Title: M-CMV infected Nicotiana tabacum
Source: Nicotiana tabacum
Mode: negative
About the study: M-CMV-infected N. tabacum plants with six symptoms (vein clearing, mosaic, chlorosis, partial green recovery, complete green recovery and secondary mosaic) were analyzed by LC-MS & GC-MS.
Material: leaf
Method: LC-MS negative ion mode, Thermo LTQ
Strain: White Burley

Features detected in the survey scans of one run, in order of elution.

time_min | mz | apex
4.99 | 730.5 | 8.4e2
4.99 | 834.7 | 7.4e2
4.99 | 625.1 | 7.3e2
4.99 | 187.1 | 4.2e3
4.99 | 307.2 | 2.1e3
4.99 | 236.3 | 1.8e3
4.99 | 513.1 | 1.6e3
4.99 | 296.5 | 1.3e3
4.99 | 557.5 | 1.2e3
4.99 | 585.5 | 9.4e2
4.99 | 806.6 | 9.3e2
4.99 | 629.7 | 8.9e2
4.99 | 416.4 | 8.3e2
4.99 | 741.3 | 8.0e2
4.99 | 404.5 | 8.0e2
4.99 | 543.5 | 7.6e2
4.99 | 481.3 | 7.5e2
4.99 | 874.8 | 6.5e2
5.00 | 356.8 | 3.0e3
5.00 | 238.3 | 1.5e3
5.00 | 392.9 | 1.3e3
5.00 | 374.9 | 1.1e3
5.00 | 701.1 | 8.8e2
5.00 | 633.4 | 7.8e2
5.00 | 474.9 | 7.1e2
5.00 | 618.6 | 6.7e2
5.00 | 564.3 | 6.6e2
5.01 | 519.3 | 2.0e3
5.01 | 418.3 | 1.3e3
5.01 | 321.2 | 1.2e3
5.01 | 651.6 | 1.2e3
5.01 | 649.1 | 1.0e3
5.01 | 388.7 | 9.5e2
5.01 | 196.2 | 8.6e2
5.01 | 631.3 | 7.9e2
5.01 | 773.9 | 7.3e2
5.01 | 723.6 | 6.8e2
5.01 | 429.0 | 6.8e2
5.01 | 755.2 | 6.6e2
5.02 | 132.1 | 2.2e3
5.02 | 328.6 | 1.9e3
5.02 | 350.7 | 1.5e3
5.02 | 583.5 | 1.2e3
5.02 | 673.9 | 8.6e2
5.02 | 550.7 | 8.1e2
5.02 | 772.6 | 7.6e2
5.02 | 688.5 | 7.2e2
5.02 | 562.8 | 7.2e2
5.02 | 756.6 | 7.0e2
5.03 | 710.4 | 1.1e3
5.03 | 820.8 | 9.6e2
5.03 | 663.2 | 8.8e2
5.03 | 584.4 | 8.1e2
5.03 | 772.0 | 7.4e2
5.03 | 382.4 | 7.2e2
5.03 | 380.4 | 3.8e3
5.03 | 381.1 | 2.4e3
5.03 | 421.0 | 2.2e3
5.03 | 336.5 | 2.0e3
5.03 | 665.1 | 1.9e3
5.03 | 442.7 | 1.4e3
5.03 | 431.3 | 1.1e3
5.03 | 405.4 | 7.6e2
5.03 | 687.3 | 7.6e2
5.03 | 566.3 | 7.2e2
5.04 | 221.2 | 4.1e3
5.04 | 239.1 | 4.0e3
5.04 | 429.9 | 3.2e3
5.04 | 427.8 | 2.9e3
5.04 | 697.0 | 2.8e3
5.04 | 235.2 | 2.3e3
5.04 | 386.0 | 1.9e3
5.04 | 707.4 | 1.6e3
5.04 | 446.5 | 1.2e3
5.04 | 469.4 | 1.1e3
5.04 | 432.2 | 9.9e2
5.04 | 490.7 | 9.0e2
5.04 | 651.0 | 8.8e2
5.04 | 712.5 | 7.6e2
5.05 | 474.8 | 5.4e3
5.05 | 491.5 | 4.6e3
5.05 | 313.3 | 3.8e3
5.05 | 412.9 | 3.0e3
5.05 | 451.4 | 1.7e3
5.05 | 527.4 | 1.2e3
5.05 | 565.2 | 1.0e3
5.05 | 387.1 | 9.1e2
5.05 | 261.1 | 9.0e2
5.05 | 722.2 | 8.2e2
5.05 | 463.2 | 7.4e2
5.05 | 750.2 | 7.2e2
5.05 | 632.5 | 7.2e2
5.05 | 716.9 | 7.0e2
5.05 | 883.4 | 7.0e2
5.05 | 455.2 | 6.6e2
5.06 | 593.2 | 2.8e3
5.06 | 485.3 | 1.4e3
5.06 | 820.4 | 1.0e3
5.06 | 546.3 | 8.4e2
5.06 | 703.1 | 8.0e2
5.07 | 523.4 | 2.4e3
5.07 | 335.1 | 2.0e3
5.07 | 264.3 | 1.4e3
5.07 | 483.3 | 1.1e3
5.07 | 567.4 | 8.9e2
5.07 | 591.2 | 8.8e2
5.07 | 268.3 | 8.0e2
5.07 | 561.5 | 7.9e2
5.07 | 876.8 | 7.5e2
5.07 | 858.3 | 7.0e2
5.07 | 424.4 | 4.5e3
5.07 | 280.3 | 2.9e3
5.07 | 997.0 | 7.5e2
5.07 | 368.5 | 6.9e2
5.08 | 861.0 | 1.4e3
5.08 | 481.5 | 1.2e3
5.08 | 872.8 | 1.1e3
5.08 | 356.3 | 1.1e3
5.08 | 340.4 | 9.3e2
5.08 | 803.7 | 8.2e2
5.08 | 275.2 | 6.4e2
5.09 | 448.3 | 5.7e3
5.09 | 483.0 | 4.4e3
5.09 | 106.1 | 2.8e3
5.09 | 650.6 | 1.3e3
5.09 | 848.3 | 9.7e2
5.09 | 627.4 | 9.7e2
5.09 | 258.2 | 8.4e2
5.09 | 797.4 | 8.4e2
5.09 | 615.1 | 7.1e2
5.09 | 82.0 | 6.5e2
5.10 | 689.3 | 3.1e3
5.10 | 791.4 | 2.3e3
5.10 | 459.3 | 1.7e3
5.10 | 395.3 | 1.2e3
5.10 | 364.5 | 9.8e2
5.10 | 500.5 | 9.8e2
5.10 | 521.2 | 8.0e2
5.10 | 649.6 | 7.4e2
5.10 | 966.3 | 7.1e2
5.10 | 350.6 | 7.1e2
5.11 | 296.9 | 2.2e3
5.11 | 396.4 | 1.8e3
5.11 | 545.3 | 1.4e3
5.11 | 286.5 | 1.4e3
5.11 | 402.2 | 1.0e3
5.11 | 861.2 | 1.0e3
5.11 | 897.8 | 8.6e2
5.11 | 772.7 | 8.2e2
5.11 | 480.0 | 6.5e2
5.11 | 610.4 | 8.6e2
5.11 | 351.4 | 8.6e2
5.11 | 937.4 | 8.2e2
5.11 | 274.1 | 7.0e2
5.12 | 501.3 | 1.7e3
5.12 | 392.3 | 1.3e3
5.12 | 937.7 | 1.1e3
5.12 | 620.9 | 1.0e3
5.12 | 358.2 | 9.7e2
5.12 | 521.7 | 8.0e2
5.12 | 585.4 | 6.8e2
5.13 | 322.3 | 3.4e3
5.13 | 377.1 | 1.7e3
5.13 | 502.5 | 1.2e3
5.13 | 378.1 | 8.9e2
5.13 | 238.2 | 8.0e2
5.13 | 674.7 | 7.6e2
5.13 | 549.3 | 6.7e2
5.14 | 315.2 | 3.7e3
5.14 | 206.2 | 3.5e3
5.14 | 313.3 | 3.4e3
5.14 | 399.1 | 2.0e3
5.14 | 237.2 | 1.8e3
5.14 | 474.9 | 1.4e3
5.14 | 316.3 | 1.3e3
5.14 | 217.1 | 1.0e3
5.14 | 890.5 | 9.0e2
5.14 | 360.4 | 8.9e2
5.14 | 266.3 | 6.9e2
5.15 | 288.1 | 4.8e3
5.15 | 250.5 | 4.0e3
5.15 | 886.8 | 2.5e3
5.15 | 699.2 | 2.5e3
5.15 | 462.6 | 2.2e3
5.15 | 176.2 | 1.7e3
5.15 | 620.5 | 1.7e3
5.15 | 761.4 | 1.5e3
5.15 | 400.3 | 1.4e3
5.15 | 624.6 | 1.3e3
5.15 | 629.4 | 1.1e3
5.15 | 642.8 | 9.1e2
5.15 | 224.2 | 9.0e2
5.15 | 484.5 | 7.9e2
5.15 | 798.7 | 7.0e2
5.15 | 567.3 | 6.9e2
5.15 | 657.5 | 6.6e2
5.15 | 390.3 | 6.6e2
5.15 | 899.3 | 2.0e3
5.15 | 698.9 | 1.7e3
5.15 | 272.3 | 1.4e3
5.15 | 483.3 | 1.3e3
5.15 | 643.8 | 8.1e2
5.16 | 443.1 | 1.9e3
5.16 | 527.3 | 1.9e3
5.16 | 920.0 | 1.1e3
5.16 | 519.5 | 1.0e3
5.16 | 909.4 | 8.4e2
5.16 | 435.5 | 7.6e2
5.16 | 479.4 | 7.2e2
5.17 | 249.2 | 3.3e3
5.17 | 922.9 | 2.3e3
5.17 | 606.5 | 1.6e3
5.17 | 901.6 | 1.3e3
5.17 | 936.5 | 1.2e3
5.17 | 326.3 | 1.1e3
5.17 | 963.4 | 1.0e3
5.17 | 423.0 | 8.3e2
5.17 | 945.5 | 8.2e2
5.17 | 304.3 | 7.1e2
5.18 | 96.2 | 2.9e3
5.18 | 920.8 | 2.4e3
5.18 | 762.3 | 1.2e3
5.18 | 812.5 | 1.1e3
5.18 | 956.6 | 8.7e2
5.18 | 725.5 | 6.6e2
5.19 | 381.4 | 5.5e3
5.19 | 832.2 | 4.0e3
5.19 | 417.5 | 1.4e3
5.19 | 314.7 | 1.4e3
5.19 | 613.5 | 1.4e3
5.19 | 880.2 | 1.1e3
5.19 | 742.3 | 6.6e2
5.19 | 898.7 | 2.3e3
5.19 | 921.1 | 1.7e3
5.19 | 523.4 | 1.7e3
5.19 | 362.6 | 1.2e3
5.19 | 430.3 | 1.2e3
5.19 | 363.3 | 9.7e2
5.19 | 407.4 | 8.8e2
5.20 | 635.1 | 5.6e3
5.20 | 317.3 | 3.5e3
5.20 | 921.7 | 3.2e3
5.20 | 324.7 | 3.2e3
5.20 | 111.1 | 3.1e3
5.20 | 874.3 | 3.1e3
5.20 | 337.3 | 2.8e3
5.20 | 727.5 | 2.2e3
5.20 | 691.2 | 1.8e3
5.20 | 378.6 | 9.9e2
5.20 | 565.2 | 9.9e2
5.20 | 474.6 | 8.5e2
5.20 | 507.5 | 8.0e2
5.20 | 627.5 | 7.1e2
5.20 | 959.6 | 6.7e2
5.21 | 633.1 | 5.1e3
5.21 | 691.5 | 3.7e3
5.21 | 290.3 | 2.6e3
5.21 | 244.2 | 1.8e3
5.21 | 697.3 | 1.7e3
5.21 | 266.6 | 1.6e3
5.21 | 444.5 | 1.5e3
5.21 | 453.2 | 1.5e3
5.21 | 827.1 | 1.1e3
5.21 | 797.7 | 9.7e2
5.21 | 543.3 | 7.7e2
5.21 | 258.3 | 7.2e2
5.21 | 577.2 | 6.9e2
5.21 | 408.3 | 6.6e2
5.22 | 395.3 | 5.3e3
5.22 | 579.1 | 5.0e3
5.22 | 383.2 | 4.6e3
5.22 | 775.6 | 4.2e3
5.22 | 400.9 | 3.4e3
5.22 | 505.4 | 2.9e3
5.22 | 633.4 | 2.8e3
5.22 | 455.7 | 2.7e3
5.22 | 513.2 | 1.5e3
5.22 | 671.5 | 1.1e3
5.22 | 770.8 | 1.1e3
5.22 | 350.5 | 7.9e2
5.22 | 441.5 | 7.2e2
5.22 | 549.2 | 7.2e2
5.22 | 319.3 | 5.8e3
5.22 | 451.4 | 4.9e3
5.22 | 685.1 | 2.8e3
5.22 | 819.7 | 2.3e3
5.22 | 211.2 | 1.8e3
5.22 | 897.9 | 1.4e3
5.22 | 461.1 | 1.3e3
5.22 | 287.3 | 1.1e3
5.22 | 473.3 | 1.1e3
5.22 | 670.9 | 8.6e2
5.22 | 434.5 | 7.9e2
5.22 | 422.6 | 6.9e2
5.23 | 898.3 | 2.2e3
5.23 | 369.4 | 1.8e3
5.23 | 305.3 | 1.4e3
5.23 | 460.5 | 1.3e3
5.23 | 703.1 | 1.3e3
5.23 | 487.3 | 1.1e3
5.23 | 475.7 | 9.5e2
5.23 | 364.7 | 8.9e2
5.23 | 513.5 | 7.8e2
5.23 | 681.1 | 6.7e2
5.24 | 221.2 | 4.0e3
5.24 | 593.2 | 4.0e3
5.24 | 596.5 | 3.2e3
5.24 | 657.2 | 2.7e3
5.24 | 911.1 | 1.4e3
5.24 | 475.3 | 1.4e3
5.24 | 220.2 | 1.2e3
5.24 | 916.5 | 1.2e3
5.24 | 487.7 | 7.2e2
5.25 | 684.0 | 2.4e3
5.25 | 699.8 | 2.3e3
5.25 | 551.2 | 2.2e3
5.25 | 675.5 | 1.8e3
5.25 | 676.5 | 1.3e3
5.25 | 788.8 | 1.1e3
5.25 | 720.6 | 8.2e2
5.26 | 392.6 | 3.7e3
5.26 | 356.6 | 3.3e3
5.26 | 846.8 | 1.6e3
5.26 | 459.0 | 1.5e3
5.26 | 477.4 | 1.3e3
5.26 | 897.3 | 1.2e3
5.26 | 461.5 | 9.9e2
5.26 | 752.6 | 6.6e2
5.26 | 651.5 | 2.1e3
5.26 | 920.8 | 2.0e3
5.26 | 837.4 | 1.9e3
5.26 | 312.6 | 1.5e3
5.26 | 427.4 | 1.1e3
5.26 | 956.9 | 9.5e2
5.26 | 557.4 | 8.4e2
5.26 | 202.2 | 7.9e2
5.26 | 499.0 | 7.0e2
5.27 | 675.3 | 2.6e3
5.27 | 391.2 | 1.1e3
5.27 | 409.4 | 9.7e2
5.27 | 746.3 | 9.2e2
5.27 | 800.6 | 8.9e2
5.27 | 879.7 | 8.6e2
5.28 | 624.8 | 3.5e3
5.28 | 562.9 | 1.5e3
5.28 | 504.7 | 1.2e3
5.28 | 419.3 | 1.2e3
5.28 | 627.8 | 9.0e2
5.28 | 388.2 | 7.2e2
5.29 | 579.1 | 5.3e3
5.29 | 113.0 | 4.0e3
5.29 | 308.3 | 3.3e3
5.29 | 274.3 | 1.8e3
5.29 | 409.2 | 1.0e3
5.29 | 501.3 | 1.0e3
5.29 | 821.1 | 9.6e2
5.29 | 779.6 | 9.1e2
5.29 | 491.2 | 8.6e2
5.29 | 509.4 | 7.6e2
5.29 | 928.7 | 3.4e3
5.29 | 349.4 | 2.8e3
5.29 | 361.4 | 2.2e3
5.29 | 665.1 | 1.3e3
5.29 | 782.8 | 1.2e3
5.29 | 700.7 | 9.7e2
5.29 | 777.8 | 9.5e2
5.29 | 742.6 | 9.1e2
5.29 | 654.6 | 7.2e2
5.29 | 707.3 | 6.8e2
5.30 | 329.0 | 5.9e3
5.30 | 111.3 | 5.5e3
5.30 | 365.4 | 4.2e3
5.30 | 668.5 | 3.9e3
5.30 | 381.0 | 3.1e3
5.30 | 711.5 | 2.5e3
5.30 | 628.7 | 2.0e3
5.30 | 610.5 | 1.5e3
5.30 | 822.5 | 1.5e3
5.30 | 695.4 | 1.3e3
5.30 | 342.3 | 8.7e2
5.31 | 932.8 | 4.4e3
5.31 | 596.7 | 3.9e3
5.31 | 900.0 | 2.8e3
5.31 | 358.1 | 2.4e3
5.31 | 935.1 | 2.3e3
5.31 | 599.2 | 1.8e3
5.31 | 745.3 | 1.8e3
5.31 | 439.5 | 1.7e3
5.31 | 993.1 | 1.5e3
5.32 | 399.2 | 4.8e3
5.32 | 899.6 | 2.5e3
5.32 | 671.4 | 2.4e3
5.32 | 697.6 | 2.2e3
5.32 | 657.5 | 2.0e3
5.32 | 674.5 | 2.0e3
5.32 | 673.5 | 1.9e3
5.32 | 704.8 | 1.6e3
5.32 | 641.7 | 1.2e3
5.32 | 683.2 | 1.2e3
5.32 | 820.6 | 9.5e2
